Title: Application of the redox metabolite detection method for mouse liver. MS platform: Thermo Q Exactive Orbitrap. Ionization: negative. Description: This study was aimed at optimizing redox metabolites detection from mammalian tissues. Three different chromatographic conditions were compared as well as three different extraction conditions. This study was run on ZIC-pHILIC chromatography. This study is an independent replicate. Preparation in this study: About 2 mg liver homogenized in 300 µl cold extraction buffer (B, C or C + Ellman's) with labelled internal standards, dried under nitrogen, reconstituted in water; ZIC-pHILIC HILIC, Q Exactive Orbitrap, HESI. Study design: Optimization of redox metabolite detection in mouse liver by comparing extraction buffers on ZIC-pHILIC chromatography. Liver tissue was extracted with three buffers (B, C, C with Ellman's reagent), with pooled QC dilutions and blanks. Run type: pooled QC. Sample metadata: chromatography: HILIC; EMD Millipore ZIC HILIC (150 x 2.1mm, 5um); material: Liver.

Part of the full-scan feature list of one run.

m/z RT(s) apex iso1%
175.025 934 6.3e5 6
115.076 937 3.4e5 -
115.076 948 3.2e5 -
121.030 948 3.0e5 -
100.986 948 1.9e5 -
135.971 949 3.2e5 -
91.022 954 8.6e5 -
90.971 960 2.5e5 -
156.943 964 2.7e5 -
94.993 966 2.0e5 -
135.971 972 3.0e5 -
91.022 973 8.9e5 -
89.024 973 2.8e5 -
135.030 973 1.3e5 -
115.076 975 3.4e5 -
94.981 978 1.6e6 -
172.958 985 3.2e5 -
115.076 991 3.3e5 -
175.025 993 1.6e5 -
121.030 998 2.8e5 -
135.971 999 3.4e5 -
154.948 1007 1.1e5 -
175.025 1010 2.5e5 -
121.030 1022 2.8e5 -
94.993 1022 2.5e5 -
91.022 1025 8.9e5 -
89.024 1025 3.0e5 -
156.943 1025 2.6e5 -
90.971 1025 2.5e5 -
93.035 1025 1.4e5 -
94.981 1026 1.5e6 -
135.971 1026 2.8e5 -
115.076 1031 3.1e5 -
394.965 1035 8.8e5 16
175.025 1035 6.0e5 -
135.971 1035 3.5e5 -
162.961 1035 1.5e5 -
121.030 1037 2.9e5 -
154.960 1041 9.8e4 -
156.943 1043 2.4e5 -
115.076 1046 2.9e5 -
115.076 1055 3.0e5 -
135.971 1055 3.0e5 -
94.993 1056 2.8e5 -
328.925 1058 1.6e5 -
89.024 1059 2.6e5 -
115.076 1068 3.1e5 -
121.030 1070 2.8e5 -
115.076 1076 3.1e5 -
94.981 1079 1.5e6 -
91.022 1079 8.3e5 -
89.024 1079 2.7e5 -
250.948 1079 2.0e5 -
162.960 1088 1.4e5 -
156.943 1090 2.5e5 -
89.024 1091 2.7e5 -
115.076 1091 2.6e5 -
121.030 1102 2.8e5 -
175.025 1103 6.7e5 -
394.966 1103 6.1e5 17
135.971 1103 4.2e5 -
100.986 1103 2.4e5 -
197.987 1103 2.2e5 -
254.919 1105 1.5e5 -
116.929 1118 2.4e5 -
94.993 1124 3.3e5 -
135.971 1129 2.4e5 -
100.986 1130 2.5e5 -
116.929 1141 3.5e5 -
115.076 1144 2.8e5 -
94.993 1145 3.3e5 -
116.929 1150 4.3e5 -
194.906 1150 3.6e5 -
140.978 1150 1.5e5 -
100.986 1153 2.7e5 -
94.981 1156 1.3e6 -
94.993 1156 3.5e5 -
100.986 1157 2.9e5 -
115.076 1160 3.1e5 -
121.030 1160 2.7e5 -
394.966 1166 1.7e5 -
91.022 1170 8.6e5 -
394.966 1170 5.0e5 13
175.025 1170 3.2e5 -
135.971 1170 2.8e5 -
100.986 1174 5.0e5 -
188.939 1176 3.8e5 -
115.076 1179 3.0e5 -
100.986 1182 4.8e5 -
89.024 1182 2.6e5 -
140.978 1182 2.4e5 -
328.879 1182 1.2e5 -
294.904 1183 2.9e5 -
268.924 1183 1.1e5 -
334.897 1183 4.2e5 -
206.950 1183 2.8e5 -
347.886 1183 1.1e5 -
162.960 1185 5.0e5 -
400.868 1185 3.9e5 -
122.968 1185 2.7e5 -
440.861 1185 1.6e5 -
184.968 1185 1.1e5 -
228.932 1186 7.4e5 -
312.914 1189 1.9e5 -
94.993 1197 3.7e5 -
350.871 1204 1.0e5 -
310.878 1212 1.4e5 -
116.960 1216 4.6e5 -
121.030 1218 2.7e5 -
326.852 1221 1.3e5 -
100.986 1228 2.6e5 -
260.880 1230 2.0e5 -
138.942 1230 1.5e5 -
94.993 1234 3.4e5 -
115.076 1234 2.9e5 -
72.970 1234 1.7e5 -
276.854 1234 1.1e5 -
91.022 1236 7.9e5 -
342.826 1236 1.2e5 -
116.960 1237 6.2e5 -
160.950 1237 1.7e5 -
116.960 1242 5.8e5 -
220.887 1242 3.6e5 -
236.861 1242 1.4e5 -
94.993 1245 3.6e5 -
115.076 1251 2.8e5 -
